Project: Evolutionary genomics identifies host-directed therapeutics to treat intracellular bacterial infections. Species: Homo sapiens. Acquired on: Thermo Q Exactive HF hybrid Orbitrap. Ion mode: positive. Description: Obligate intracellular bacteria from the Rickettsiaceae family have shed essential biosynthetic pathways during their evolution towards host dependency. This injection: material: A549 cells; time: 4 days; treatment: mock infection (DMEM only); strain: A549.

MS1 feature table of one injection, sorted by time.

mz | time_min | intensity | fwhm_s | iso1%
716.559 | 6.50 | 1.1e7 | 7 | 46
837.685 | 6.50 | 8.4e6 | 11 | 54
768.552 | 6.50 | 3.6e6 | 7 | 54
1534.176 | 6.50 | 3.0e6 | 6 | -
833.673 | 6.50 | 3.0e6 | 4 | 50
1508.144 | 6.50 | 1.7e6 | 4 | 79
827.634 | 6.50 | 1.3e6 | 3 | -
1514.119 | 6.50 | 1.3e6 | 6 | 101
803.677 | 6.50 | 9.1e5 | 5 | -
373.027 | 6.50 | 8.2e5 | 2 | -
810.637 | 6.51 | 5.6e6 | 11 | -
1469.927 | 6.51 | 4.6e6 | 5 | -
1462.121 | 6.51 | 1.6e6 | 4 | 109
1474.118 | 6.51 | 1.5e6 | 7 | 83
1521.167 | 6.51 | 1.3e6 | 4 | -
1530.153 | 6.51 | 1.1e6 | 4 | -
1565.148 | 6.51 | 8.5e5 | 4 | -
610.511 | 6.51 | 8.0e5 | 3 | -
874.668 | 6.51 | 1.9e6 | 5 | -
1548.198 | 6.51 | 1.9e6 | 5 | -
1339.075 | 6.51 | 1.6e6 | 5 | 87
746.190 | 6.51 | 1.5e6 | 2 | -
1208.002 | 6.51 | 1.2e6 | 5 | -
617.503 | 6.51 | 9.6e5 | 5 | -
784.585 | 6.52 | 6.4e6 | 5 | 49
313.143 | 6.52 | 1.0e6 | 7 | -
622.541 | 6.52 | 9.2e5 | 6 | -
601.519 | 6.52 | 9.0e5 | 7 | -
774.658 | 6.53 | 7.0e6 | 2 | 25
1485.951 | 6.53 | 4.6e6 | 5 | 75
301.798 | 6.53 | 4.3e6 | 3 | -
1526.154 | 6.53 | 4.3e6 | 7 | 88
1468.925 | 6.53 | 5.5e6 | 6 | -
1470.932 | 6.53 | 2.5e6 | 5 | 42
818.642 | 6.53 | 2.1e6 | 4 | -
917.681 | 6.53 | 2.1e6 | 15 | 45
815.686 | 6.53 | 2.0e6 | 3 | -
1542.147 | 6.53 | 2.0e6 | 2 | -
1571.220 | 6.53 | 1.9e6 | 6 | -
1292.863 | 6.53 | 1.2e6 | 5 | -
745.398 | 6.53 | 1.1e6 | 6 | -
775.594 | 6.53 | 9.0e5 | 8 | -
797.588 | 6.54 | 6.4e6 | 5 | -
1544.196 | 6.54 | 4.6e6 | 6 | -
510.524 | 6.54 | 4.3e6 | 4 | 39
821.653 | 6.54 | 1.6e6 | 4 | -
875.672 | 6.54 | 1.3e6 | 5 | -
1209.004 | 6.54 | 1.1e6 | 8 | -
1531.159 | 6.54 | 8.0e5 | 2 | -
638.564 | 6.55 | 1.6e6 | 16 | 30
592.567 | 6.55 | 1.1e6 | 5 | -
882.708 | 6.55 | 9.8e5 | 4 | -
1518.183 | 6.55 | 7.4e6 | 2 | 80
916.679 | 6.55 | 3.1e6 | 11 | -
1595.219 | 6.55 | 8.8e5 | 5 | -
1291.860 | 6.56 | 1.5e6 | 5 | -
1268.854 | 6.56 | 1.5e6 | 5 | -
337.274 | 6.56 | 1.3e6 | 7 | -
819.647 | 6.56 | 1.2e6 | 8 | -
1388.111 | 6.56 | 8.1e5 | 3 | -
631.566 | 6.57 | 8.6e5 | 13 | -
1596.260 | 6.58 | 1.4e6 | 4 | 74
1587.243 | 6.58 | 1.2e6 | 3 | -
648.556 | 6.58 | 1.2e6 | 7 | -
794.604 | 6.58 | 8.4e6 | 6 | 49
742.575 | 6.58 | 4.1e6 | 13 | -
808.666 | 6.58 | 3.0e6 | 5 | 43
1553.202 | 6.58 | 2.2e6 | 12 | -
820.620 | 6.58 | 2.2e6 | 5 | 67
856.691 | 6.58 | 2.1e6 | 5 | 60
773.842 | 6.58 | 1.8e6 | 3 | 44
772.245 | 6.58 | 1.6e6 | 5 | 60
1283.874 | 6.58 | 1.5e6 | 5 | -
771.384 | 6.58 | 1.4e6 | 3 | -
496.509 | 6.58 | 1.1e6 | 5 | -
791.563 | 6.58 | 1.0e6 | 5 | -
1570.252 | 6.59 | 7.2e6 | 4 | 103
813.650 | 6.59 | 2.0e6 | 5 | -
859.726 | 6.59 | 1.8e6 | 6 | 57
873.742 | 6.59 | 1.8e6 | 3 | 46
774.025 | 6.59 | 1.0e6 | 3 | -
858.621 | 6.60 | 1.5e6 | 10 | -
734.613 | 6.60 | 1.0e6 | 6 | -
1562.238 | 6.60 | 8.2e5 | 8 | -
1282.872 | 6.60 | 2.4e6 | 5 | -
1575.251 | 6.60 | 2.0e6 | 5 | -
757.591 | 6.61 | 8.7e6 | 8 | 22
1495.193 | 6.61 | 1.5e6 | 5 | -
877.688 | 6.61 | 1.1e6 | 15 | -
743.579 | 6.62 | 1.8e6 | 15 | -
835.726 | 6.62 | 1.1e6 | 5 | -
848.615 | 6.62 | 2.4e6 | 5 | 66
811.637 | 6.62 | 2.2e6 | 5 | -
807.678 | 6.62 | 2.2e6 | 5 | -
734.570 | 6.62 | 1.7e6 | 8 | 72
1560.236 | 6.62 | 1.4e6 | 5 | -
859.625 | 6.62 | 1.1e6 | 6 | -
825.688 | 6.63 | 7.7e6 | 5 | 61
1589.265 | 6.63 | 2.0e6 | 4 | 43
748.998 | 6.63 | 1.8e6 | 5 | -
770.604 | 6.64 | 8.5e6 | 6 | 53
1551.255 | 6.64 | 1.9e6 | 4 | -
849.742 | 6.64 | 1.3e6 | 5 | -
822.636 | 6.65 | 9.2e6 | 13 | 47
1526.170 | 6.65 | 3.8e6 | 6 | 98
642.546 | 6.65 | 2.2e6 | 4 | -
747.445 | 6.65 | 1.7e6 | 3 | 45
876.684 | 6.65 | 1.6e6 | 5 | -
712.587 | 6.65 | 1.4e6 | 5 | -
749.785 | 6.65 | 1.3e6 | 5 | -
942.695 | 6.65 | 1.0e6 | 13 | -
840.600 | 6.65 | 7.9e5 | 7 | -
806.675 | 6.65 | 4.5e6 | 6 | -
1588.262 | 6.65 | 2.1e6 | 6 | -
1500.140 | 6.65 | 1.3e6 | 3 | -
1150.783 | 6.65 | 1.0e6 | 4 | -
1502.189 | 6.66 | 7.3e6 | 4 | 109
301.787 | 6.66 | 3.7e6 | 4 | -
638.656 | 6.66 | 2.2e6 | 9 | 45
1151.810 | 6.66 | 1.3e6 | 6 | -
787.671 | 6.67 | 4.2e6 | 5 | 37
804.590 | 6.67 | 2.3e6 | 4 | 59
1534.159 | 6.67 | 1.5e6 | 5 | 112
610.625 | 6.67 | 1.1e6 | 6 | -
1508.140 | 6.67 | 6.6e6 | 4 | 95
776.560 | 6.67 | 2.6e6 | 6 | -
1577.273 | 6.67 | 1.7e6 | 5 | -
1557.228 | 6.67 | 1.5e6 | 4 | -
874.668 | 6.67 | 1.4e6 | 3 | -
1501.145 | 6.67 | 1.1e6 | 3 | -
1135.790 | 6.68 | 3.6e6 | 5 | -
686.571 | 6.68 | 2.8e6 | 6 | 62
784.584 | 6.68 | 2.0e6 | 6 | 48
613.555 | 6.68 | 1.9e6 | 6 | 58
504.308 | 6.68 | 8.0e5 | 4 | -
778.650 | 6.69 | 3.5e6 | 6 | -
1554.220 | 6.69 | 3.3e6 | 6 | 87
773.399 | 6.69 | 2.0e6 | 7 | 42
775.239 | 6.69 | 1.1e6 | 5 | -
777.560 | 6.69 | 1.7e6 | 5 | -
605.585 | 6.69 | 1.7e6 | 3 | 44
855.701 | 6.69 | 1.5e6 | 6 | -
1134.788 | 6.70 | 5.3e6 | 5 | -
1573.271 | 6.70 | 5.2e6 | 5 | 107
1552.190 | 6.70 | 1.8e6 | 6 | -
1136.795 | 6.70 | 1.6e6 | 5 | -
807.609 | 6.70 | 1.5e6 | 6 | -
624.641 | 6.70 | 1.2e6 | 14 | -
329.005 | 6.70 | 1.1e6 | 7 | -
776.048 | 6.70 | 9.7e5 | 4 | -
568.568 | 6.70 | 9.5e5 | 3 | -
776.868 | 6.70 | 8.0e5 | 5 | -
301.791 | 6.71 | 5.9e6 | 3 | -
1108.773 | 6.71 | 1.6e6 | 6 | 73
776.027 | 6.71 | 1.3e6 | 5 | -
1152.816 | 6.71 | 1.1e6 | 4 | -
857.699 | 6.71 | 1.1e6 | 2 | -
810.600 | 6.71 | 9.1e5 | 6 | -
611.628 | 6.71 | 8.9e5 | 3 | -
854.663 | 6.72 | 6.3e6 | 9 | 49
598.541 | 6.72 | 1.9e6 | 4 | -
654.679 | 6.72 | 1.8e6 | 6 | -
812.592 | 6.72 | 1.4e6 | 4 | 63
623.620 | 6.72 | 1.3e6 | 7 | -
587.549 | 6.72 | 1.1e6 | 8 | -
648.556 | 6.72 | 8.8e5 | 5 | -
1580.230 | 6.72 | 8.0e5 | 4 | -
775.861 | 6.72 | 1.5e6 | 4 | -
832.608 | 6.72 | 1.5e6 | 4 | 55
821.621 | 6.72 | 8.8e5 | 5 | -
893.682 | 6.73 | 1.0e7 | 6 | 35
832.690 | 6.73 | 9.4e6 | 6 | 53
812.653 | 6.73 | 8.3e6 | 6 | 25
774.231 | 6.73 | 2.1e6 | 3 | 211
861.742 | 6.73 | 2.0e6 | 6 | 59
875.757 | 6.73 | 1.6e6 | 6 | 57
818.674 | 6.73 | 1.4e6 | 5 | 48
759.573 | 6.73 | 9.5e5 | 2 | -
1423.146 | 6.74 | 1.9e6 | 3 | 74
761.626 | 6.74 | 1.1e6 | 9 | -
774.274 | 6.74 | 9.5e5 | 4 | -
983.740 | 6.74 | 9.3e5 | 3 | 70
846.635 | 6.75 | 1.5e6 | 5 | 47
872.650 | 6.75 | 9.9e5 | 3 | 58
794.642 | 6.76 | 7.2e6 | 6 | 49
764.575 | 6.76 | 6.0e6 | 17 | 54
704.559 | 6.76 | 4.8e6 | 5 | 51
641.512 | 6.76 | 2.2e6 | 4 | 41
649.517 | 6.77 | 1.1e7 | 4 | 51
609.524 | 6.77 | 3.1e6 | 4 | 42
667.527 | 6.77 | 2.3e6 | 3 | 36
665.491 | 6.77 | 2.2e6 | 4 | 46
1276.045 | 6.77 | 9.8e5 | 4 | 100
856.669 | 6.77 | 8.1e5 | 4 | -
834.641 | 6.77 | 7.9e5 | 4 | -
385.274 | 6.77 | 2.8e6 | 5 | 29
311.237 | 6.77 | 2.0e6 | 4 | 27
675.533 | 6.77 | 1.9e6 | 3 | 48
662.572 | 6.78 | 1.0e7 | 5 | 50
624.557 | 6.78 | 2.2e6 | 5 | 39
728.655 | 6.78 | 8.4e5 | 4 | -
750.560 | 6.79 | 5.6e6 | 17 | -
653.550 | 6.79 | 3.4e6 | 4 | 42
1504.204 | 6.79 | 2.0e6 | 6 | 104
858.705 | 6.80 | 3.8e6 | 5 | 56
752.558 | 6.80 | 2.5e6 | 6 | 53
796.663 | 6.80 | 1.1e6 | 5 | 69
1486.156 | 6.80 | 9.3e5 | 8 | 96
760.585 | 6.80 | 1.0e7 | 14 | -
799.673 | 6.80 | 7.8e6 | 5 | -
1530.221 | 6.80 | 3.6e6 | 4 | 104
590.559 | 6.80 | 1.0e6 | 6 | -
1460.142 | 6.81 | 3.5e6 | 5 | 82
916.680 | 6.81 | 2.4e6 | 5 | -
1566.234 | 6.81 | 9.7e5 | 3 | -
762.636 | 6.82 | 9.5e6 | 6 | 56
1587.316 | 6.82 | 3.1e6 | 5 | 96
880.678 | 6.82 | 1.5e6 | 13 | -
1573.251 | 6.82 | 1.1e6 | 12 | -
768.589 | 6.83 | 4.2e6 | 6 | 66
813.569 | 6.83 | 3.9e6 | 4 | -
589.555 | 6.83 | 2.5e6 | 5 | -
871.736 | 6.83 | 2.5e6 | 6 | 70
942.697 | 6.83 | 2.3e6 | 4 | 44
813.826 | 6.83 | 2.0e6 | 4 | -
1462.149 | 6.83 | 1.7e6 | 5 | -
917.681 | 6.83 | 1.4e6 | 6 | -
820.248 | 6.83 | 1.3e6 | 3 | -
1528.172 | 6.83 | 1.3e6 | 3 | -
813.614 | 6.84 | 8.3e6 | 6 | -
817.695 | 6.84 | 7.1e6 | 6 | 17
837.673 | 6.84 | 2.8e6 | 8 | -
814.266 | 6.84 | 2.1e6 | 3 | -
815.130 | 6.84 | 1.3e6 | 3 | -
1565.235 | 6.84 | 1.1e6 | 3 | -
313.143 | 6.84 | 8.8e5 | 3 | -
814.085 | 6.84 | 2.4e6 | 3 | -
972.735 | 6.84 | 2.1e6 | 5 | 65
1231.012 | 6.84 | 1.2e6 | 3 | 107
807.240 | 6.84 | 9.2e5 | 6 | -
807.611 | 6.85 | 1.7e6 | 5 | -
814.053 | 6.85 | 1.7e6 | 5 | 59
820.206 | 6.85 | 1.2e6 | 6 | -
1585.283 | 6.85 | 8.1e5 | 5 | -
815.007 | 6.86 | 5.3e6 | 6 | 49
812.347 | 6.86 | 4.1e6 | 5 | 63
301.787 | 6.86 | 1.9e6 | 6 | -
1593.264 | 6.86 | 1.4e6 | 7 | 78
686.571 | 6.87 | 4.1e6 | 5 | 58
1517.238 | 6.87 | 3.1e6 | 4 | 94
815.780 | 6.87 | 1.6e6 | 5 | -
1577.300 | 6.87 | 1.3e6 | 2 | 67
780.591 | 6.87 | 1.0e7 | 9 | 52
706.575 | 6.87 | 3.6e6 | 5 | 27
806.607 | 6.87 | 3.2e6 | 7 | -
814.285 | 6.87 | 1.4e6 | 3 | -
788.071 | 6.87 | 9.2e5 | 4 | -
946.720 | 6.88 | 1.4e6 | 4 | 60
851.636 | 6.88 | 1.3e6 | 6 | -
1574.335 | 6.89 | 3.0e6 | 3 | 93
1569.267 | 6.89 | 2.7e6 | 8 | 82
788.928 | 6.89 | 9.4e5 | 4 | -
1567.243 | 6.89 | 8.9e5 | 8 | -
301.795 | 6.89 | 4.1e6 | 8 | -
809.651 | 6.91 | 6.1e6 | 4 | 64
646.597 | 6.91 | 2.2e6 | 4 | 46
611.562 | 6.91 | 1.6e6 | 3 | -
812.616 | 6.91 | 1.4e6 | 7 | -
641.512 | 6.92 | 1.5e6 | 3 | 57
489.394 | 6.92 | 8.1e5 | 4 | -
786.638 | 6.92 | 6.8e6 | 8 | -
419.352 | 6.92 | 6.1e6 | 4 | 26
812.655 | 6.92 | 4.1e6 | 9 | -
662.606 | 6.92 | 1.9e6 | 4 | 50
651.553 | 6.92 | 1.1e6 | 2 | -
644.598 | 6.92 | 9.3e5 | 6 | -
881.682 | 6.92 | 7.9e5 | 6 | -
733.593 | 6.93 | 6.6e6 | 6 | 25
874.700 | 6.93 | 3.6e6 | 6 | 65
636.592 | 6.93 | 1.7e6 | 3 | 43
618.582 | 6.93 | 1.1e6 | 5 | -
736.646 | 6.93 | 9.2e5 | 3 | -
898.654 | 6.94 | 9.6e5 | 13 | -
1572.234 | 6.94 | 8.6e5 | 4 | -
531.477 | 6.95 | 2.5e6 | 3 | 41
861.682 | 6.95 | 1.9e6 | 6 | -
569.433 | 6.95 | 1.2e6 | 3 | -
538.539 | 6.95 | 1.2e6 | 19 | -
589.531 | 6.95 | 7.9e5 | 3 | -
900.717 | 6.95 | 3.0e6 | 8 | 53
838.630 | 6.96 | 5.7e6 | 6 | -
718.575 | 6.96 | 1.3e6 | 8 | -
759.223 | 6.96 | 8.5e5 | 3 | 75
944.710 | 6.97 | 1.2e6 | 11 | -
789.618 | 6.97 | 1.1e6 | 7 | -
850.669 | 6.98 | 6.6e6 | 6 | 57
820.657 | 6.98 | 3.6e6 | 6 | 44
763.641 | 6.98 | 2.8e6 | 5 | 23
822.640 | 6.98 | 2.3e6 | 6 | 51
638.608 | 6.98 | 8.9e5 | 6 | -
747.610 | 6.98 | 8.2e5 | 25 | -
864.645 | 6.99 | 7.1e6 | 7 | 54
782.651 | 6.99 | 4.4e6 | 5 | 55
301.793 | 6.99 | 2.2e6 | 9 | -
732.554 | 6.99 | 1.8e6 | 21 | 42
620.597 | 6.99 | 1.4e6 | 5 | 38
1144.008 | 6.99 | 1.1e6 | 3 | 95
591.496 | 6.99 | 7.7e6 | 4 | 44
596.598 | 6.99 | 1.6e6 | 5 | 44
1160.002 | 6.99 | 1.2e6 | 3 | 88
607.470 | 6.99 | 9.9e5 | 4 | 41
945.714 | 6.99 | 9.8e5 | 8 | -
651.532 | 7.00 | 3.2e6 | 4 | 39
620.562 | 7.00 | 2.6e6 | 4 | 42
788.616 | 7.00 | 1.9e6 | 23 | -
551.503 | 7.00 | 1.7e6 | 4 | 42
387.289 | 7.00 | 1.6e6 | 5 | -
611.539 | 7.00 | 1.4e6 | 5 | -
658.578 | 7.00 | 1.0e6 | 6 | 50
586.541 | 7.01 | 1.1e7 | 5 | 38
629.551 | 7.01 | 9.0e6 | 5 | 44
1186.018 | 7.01 | 2.9e6 | 4 | 85
817.683 | 7.02 | 1.0e7 | 2 | 62
918.695 | 7.02 | 8.0e6 | 6 | 59
926.733 | 7.02 | 1.5e6 | 7 | 50
655.566 | 7.02 | 1.4e6 | 5 | 43
790.561 | 7.02 | 1.2e6 | 7 | -
1181.063 | 7.02 | 1.2e6 | 2 | 69
1122.785 | 7.02 | 1.1e6 | 6 | -
794.607 | 7.02 | 1.1e6 | 3 | -
758.603 | 7.03 | 7.1e6 | 11 | 44
798.601 | 7.03 | 3.8e6 | 5 | 46
672.591 | 7.03 | 3.5e6 | 5 | 46
236.168 | 7.03 | 8.4e5 | 11 | -
313.273 | 7.04 | 1.1e7 | 6 | 22
595.530 | 7.04 | 3.4e6 | 4 | 41
890.661 | 7.04 | 2.8e6 | 8 | 57
696.650 | 7.04 | 2.2e6 | 4 | 42
732.650 | 7.04 | 1.0e6 | 4 | 45
668.618 | 7.04 | 8.5e5 | 6 | -
577.519 | 7.04 | 1.1e7 | 5 | 41
1212.034 | 7.04 | 8.9e6 | 5 | 86
633.486 | 7.04 | 5.0e6 | 6 | 52
824.616 | 7.04 | 3.9e6 | 6 | 63
744.591 | 7.04 | 2.3e6 | 14 | -
682.635 | 7.04 | 9.1e5 | 10 | 56
718.635 | 7.04 | 8.1e5 | 5 | -
341.305 | 7.05 | 1.0e7 | 5 | 26
1207.079 | 7.05 | 4.1e6 | 4 | 78
1262.050 | 7.05 | 3.9e6 | 4 | 88
664.458 | 7.05 | 2.2e6 | 18 | -
1257.095 | 7.05 | 1.6e6 | 3 | 64
746.666 | 7.05 | 1.6e6 | 5 | -
854.694 | 7.05 | 1.2e6 | 10 | -
851.501 | 7.05 | 9.9e5 | 5 | -
884.721 | 7.05 | 8.8e5 | 7 | -
683.502 | 7.06 | 4.4e6 | 5 | 46
650.572 | 7.06 | 3.1e6 | 6 | 51
1182.793 | 7.06 | 2.1e6 | 12 | 69
269.226 | 7.06 | 8.9e5 | 3 | -
626.572 | 7.06 | 8.0e5 | 4 | -
688.587 | 7.07 | 7.9e6 | 6 | 48
848.662 | 7.07 | 3.0e6 | 4 | 58
361.274 | 7.07 | 2.9e6 | 4 | 30
632.598 | 7.07 | 1.3e6 | 6 | 37
627.536 | 7.07 | 1.2e6 | 5 | 54
745.595 | 7.07 | 9.9e5 | 12 | -
664.624 | 7.07 | 9.3e5 | 3 | -
864.687 | 7.07 | 9.3e5 | 4 | 37
367.321 | 7.07 | 9.1e5 | 6 | -
698.594 | 7.07 | 8.4e5 | 7 | -
1123.788 | 7.07 | 8.1e5 | 6 | -
808.663 | 7.07 | 7.1e6 | 6 | 53
645.545 | 7.07 | 7.0e6 | 4 | 41
748.585 | 7.07 | 4.8e6 | 5 | 44
663.454 | 7.07 | 4.8e6 | 18 | -
552.572 | 7.07 | 4.6e6 | 5 | -
676.588 | 7.07 | 4.0e6 | 5 | 58
838.673 | 7.07 | 3.1e6 | 3 | -
1233.095 | 7.07 | 2.0e6 | 3 | 72
301.788 | 7.07 | 1.7e6 | 5 | -
1288.067 | 7.07 | 1.6e6 | 5 | 91
806.606 | 7.07 | 1.3e6 | 6 | 67
287.237 | 7.07 | 1.3e6 | 5 | -
646.612 | 7.07 | 1.2e6 | 5 | -
391.284 | 7.07 | 1.2e6 | 39 | -
636.593 | 7.07 | 1.1e6 | 4 | 37
1165.068 | 7.07 | 8.9e5 | 5 | -
804.647 | 7.07 | 7.9e5 | 5 | 66
603.534 | 7.08 | 7.9e6 | 5 | 49
1238.050 | 7.08 | 5.1e6 | 5 | 87
579.535 | 7.08 | 4.4e6 | 5 | 40
553.519 | 7.08 | 4.0e6 | 4 | 35
596.561 | 7.08 | 2.9e6 | 5 | 46
311.258 | 7.08 | 2.0e6 | 6 | 25
535.509 | 7.08 | 1.7e6 | 3 | 32
1170.024 | 7.08 | 1.6e6 | 8 | 81
714.604 | 7.08 | 1.6e6 | 6 | 64
300.145 | 7.08 | 1.4e6 | 10 | -
570.546 | 7.08 | 1.3e6 | 3 | 37
